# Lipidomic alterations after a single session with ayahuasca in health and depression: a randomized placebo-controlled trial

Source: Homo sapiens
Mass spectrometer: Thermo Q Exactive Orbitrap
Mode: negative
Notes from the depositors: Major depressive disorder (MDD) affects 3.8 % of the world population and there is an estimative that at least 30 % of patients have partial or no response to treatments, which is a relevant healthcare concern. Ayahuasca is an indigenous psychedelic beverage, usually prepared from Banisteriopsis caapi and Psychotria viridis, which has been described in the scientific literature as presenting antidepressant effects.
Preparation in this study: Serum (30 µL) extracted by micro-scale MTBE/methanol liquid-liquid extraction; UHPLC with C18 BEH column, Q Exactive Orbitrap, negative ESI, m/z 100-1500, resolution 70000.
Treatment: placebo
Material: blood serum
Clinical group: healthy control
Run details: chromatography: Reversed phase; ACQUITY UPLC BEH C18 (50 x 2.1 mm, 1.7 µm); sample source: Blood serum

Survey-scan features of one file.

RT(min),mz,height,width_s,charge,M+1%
0.96,416.884,7.2e4,18,-,-
0.96,285.207,7.0e4,39,-,-
0.96,141.000,6.5e4,7,-,-
0.97,140.973,2.2e5,20,-,-
0.97,124.007,1.7e5,4,-,-
0.97,277.181,1.4e5,4,-,-
0.97,597.255,1.1e5,4,-,-
0.97,163.061,7.7e4,10,-,-
0.97,329.160,7.5e4,28,-,-
0.97,452.072,6.7e4,18,-,-
0.98,666.060,3.1e5,6,1,49
0.98,316.924,1.4e5,36,-,-
0.98,279.197,1.0e5,5,-,-
0.98,141.029,6.7e4,10,-,-
0.98,313.238,6.5e4,13,-,-
0.99,467.192,2.2e5,4,-,-
0.99,135.031,1.1e5,4,-,-
0.99,433.208,8.4e4,16,-,-
0.99,127.076,8.3e4,80,-,-
0.99,122.025,8.1e4,26,-,-
1.01,181.009,1.4e5,31,-,-
1.01,397.931,1.2e5,24,-,-
1.01,407.171,1.1e5,4,-,-
1.01,181.072,8.9e4,5,-,-
1.01,345.155,7.8e4,24,-,-
1.02,136.017,1.6e5,6,-,-
1.02,169.123,1.2e5,7,-,-
1.02,217.048,8.8e4,5,-,-
1.02,225.113,7.1e4,18,-,-
1.02,116.929,6.6e4,11,-,-
1.02,311.223,6.5e4,9,-,-
1.03,151.040,3.7e5,9,-,-
1.03,135.045,2.5e5,16,-,-
1.03,144.028,2.0e5,3,-,-
1.03,375.181,1.5e5,4,-,-
1.03,500.916,1.2e5,24,-,-
1.03,240.945,1.1e5,31,-,-
1.03,300.912,8.9e4,53,-,-
1.03,275.971,8.4e4,57,-,-
1.03,398.927,7.7e4,20,-,-
1.03,475.255,7.4e4,5,-,-
1.03,203.023,6.6e4,11,-,-
1.03,227.092,6.5e4,7,-,-
1.04,277.108,3.4e5,4,-,-
1.04,421.187,2.5e5,4,-,-
1.04,333.111,2.3e5,4,-,-
1.04,474.854,2.3e5,37,1,32
1.04,309.174,1.6e5,7,-,-
1.04,379.055,8.4e4,7,-,-
1.04,371.170,7.4e4,44,-,-
1.06,180.067,4.0e5,8,-,-
1.06,357.156,2.7e5,4,-,-
1.06,514.324,2.1e5,4,1,34
1.06,146.960,1.4e5,19,-,-
1.06,254.907,1.2e5,42,-,-
1.06,153.092,7.2e4,32,-,-
1.06,335.108,7.2e4,4,-,-
1.06,415.197,6.6e4,13,-,-
1.07,146.025,2.4e5,13,-,-
1.07,141.061,2.2e5,21,-,-
1.07,194.940,1.5e5,37,-,-
1.07,112.052,1.4e5,4,-,-
1.07,487.306,1.2e5,4,-,-
1.07,183.139,1.1e5,6,-,-
1.07,393.171,9.4e4,11,-,-
1.07,197.118,8.1e4,16,-,-
1.07,147.013,7.8e4,62,-,-
1.08,396.146,1.3e5,7,-,-
1.08,353.200,1.2e5,5,-,-
1.08,263.012,1.0e5,32,-,-
1.08,176.984,9.5e4,41,-,-
1.08,139.023,8.5e4,53,-,-
1.08,372.886,7.2e4,11,-,-
1.09,141.027,9.6e4,29,-,-
1.09,534.820,9.3e4,28,-,-
1.10,165.041,1.2e5,8,-,-
1.10,172.965,8.2e4,14,-,-
1.10,167.071,7.2e4,24,-,-
1.10,421.224,6.8e4,4,-,-
1.12,356.976,1.1e5,75,-,-
1.13,793.381,2.8e5,5,1,50
1.13,212.090,1.4e5,7,-,-
1.13,796.355,1.1e5,4,-,-
1.13,285.086,1.1e5,7,-,-
1.13,158.061,9.1e4,5,-,-
1.13,397.226,8.8e4,4,-,-
1.13,391.286,8.7e4,7,-,-
1.13,769.335,7.6e4,4,-,-
1.13,387.202,7.3e4,32,-,-
1.13,141.007,7.2e4,14,-,-
1.14,125.900,1.3e5,14,-,-
1.14,314.873,1.1e5,31,-,-
1.14,253.144,7.2e4,43,-,-
1.14,116.080,7.0e4,30,-,-
1.15,332.884,1.4e5,144,-,-
1.15,116.072,1.4e5,7,-,-
1.15,246.075,8.3e4,9,-,-
1.17,144.028,2.1e5,21,-,-
1.17,453.169,8.4e4,8,-,-
1.17,452.872,6.9e4,30,-,-
1.17,375.202,6.9e4,27,-,-
1.17,294.942,6.7e4,9,-,-
1.18,230.039,1.1e5,16,-,-
1.18,198.075,6.7e4,8,-,-
1.19,114.056,1.9e5,5,-,-
1.19,125.900,9.4e4,4,-,-
1.19,365.889,6.6e4,7,-,-
1.20,319.228,1.7e5,5,-,-
1.22,146.960,1.4e5,28,-,-
1.22,410.162,1.3e5,7,-,-
1.22,197.155,1.1e5,7,-,-
1.23,141.011,3.6e5,23,-,-
1.23,145.062,2.5e5,12,-,-
1.23,407.187,1.0e5,7,-,-
1.23,227.065,6.9e4,10,-,-
1.25,125.900,1.2e5,15,-,-
1.25,722.318,1.0e5,6,-,-
1.26,719.344,2.0e5,5,1,50
1.30,758.047,3.3e5,4,1,40
1.30,755.072,1.5e5,4,1,40
1.30,214.969,6.5e4,23,-,-
1.31,736.138,2.6e5,5,1,69
1.31,223.170,7.4e4,5,-,-
1.33,259.119,8.1e4,92,-,-
1.33,337.205,6.8e4,3,-,-
1.35,398.927,6.6e4,13,-,-
1.36,374.920,8.9e4,16,-,-
1.39,172.965,9.0e4,19,-,-
1.40,412.905,2.0e5,14,-,-
1.40,408.879,9.4e4,22,-,-
1.40,424.178,6.5e4,8,-,-
1.41,320.997,3.3e5,13,-,-
1.41,270.935,1.9e5,14,-,-
1.41,238.994,1.6e5,19,-,-
1.41,352.938,1.3e5,19,-,-
1.41,430.861,1.2e5,18,-,-
1.42,330.902,1.8e5,30,-,-
1.42,625.164,1.0e5,4,-,-
1.42,494.908,8.1e4,8,-,-
1.44,142.975,1.3e5,16,-,-
1.44,162.940,1.2e5,14,-,-
1.44,475.224,7.0e4,16,-,-
1.45,689.176,1.4e5,4,-,-
1.45,434.886,8.1e4,21,-,-
1.45,533.275,7.4e4,4,-,-
1.46,197.118,7.0e4,16,-,-
1.47,141.063,1.5e5,7,-,-
1.47,403.000,1.1e5,22,-,-
1.47,753.189,1.1e5,6,-,-
1.47,172.950,9.3e4,54,-,-
1.47,354.265,7.6e4,6,-,-
1.50,146.960,1.5e5,48,-,-
1.50,125.900,8.9e4,3,-,-
1.50,459.203,6.7e4,10,-,-
1.51,140.971,1.5e5,11,-,-
1.51,122.025,6.9e4,47,-,-
1.52,413.197,9.1e4,6,-,-
1.54,469.140,1.5e5,6,-,-
1.54,141.026,9.1e4,28,-,-
1.54,987.090,7.5e4,5,1,82
1.55,172.965,9.1e4,24,-,-
1.55,345.156,6.9e4,6,-,-
1.56,225.186,3.8e5,7,-,-
1.57,234.103,7.9e4,4,-,-
1.59,154.995,6.5e4,24,-,-
1.60,235.921,8.1e4,47,-,-
1.60,214.969,6.8e4,20,-,-
1.65,365.889,8.9e4,32,-,-
1.65,442.265,7.7e4,39,-,-
1.65,274.880,6.6e4,19,-,-
1.66,239.096,9.2e4,21,-,-
1.66,289.908,9.1e4,53,-,-
1.66,134.865,6.8e4,14,-,-
1.67,141.011,3.2e5,14,-,-
1.67,236.953,9.3e4,43,-,-
1.67,130.992,8.1e4,27,-,-
1.71,251.148,8.3e4,29,-,-
1.71,412.874,7.0e4,23,-,-
1.71,254.949,6.6e4,17,-,-
1.71,255.124,6.5e4,7,-,-
1.72,546.259,1.4e5,26,-,-
1.72,469.885,1.3e5,27,-,-
1.72,406.936,7.4e4,37,-,-
1.73,293.946,1.0e5,59,-,-
1.73,172.965,9.9e4,17,-,-
1.75,452.872,7.3e4,25,-,-
1.75,448.846,7.2e4,31,-,-
1.76,470.280,6.6e4,45,-,-
1.78,295.920,1.5e5,23,-,-
1.78,348.876,1.2e5,22,-,-
1.78,385.970,1.2e5,65,-,-
1.78,817.201,8.2e4,10,-,-
1.78,357.192,7.3e4,48,-,-
1.80,467.313,1.5e5,10,-,-
1.80,442.866,7.3e4,25,-,-
1.80,172.951,6.9e4,7,-,-
1.80,214.189,6.8e4,23,-,-
1.80,227.092,6.6e4,113,-,-
1.81,215.165,6.8e4,24,-,-
1.82,346.879,2.4e5,30,-,-
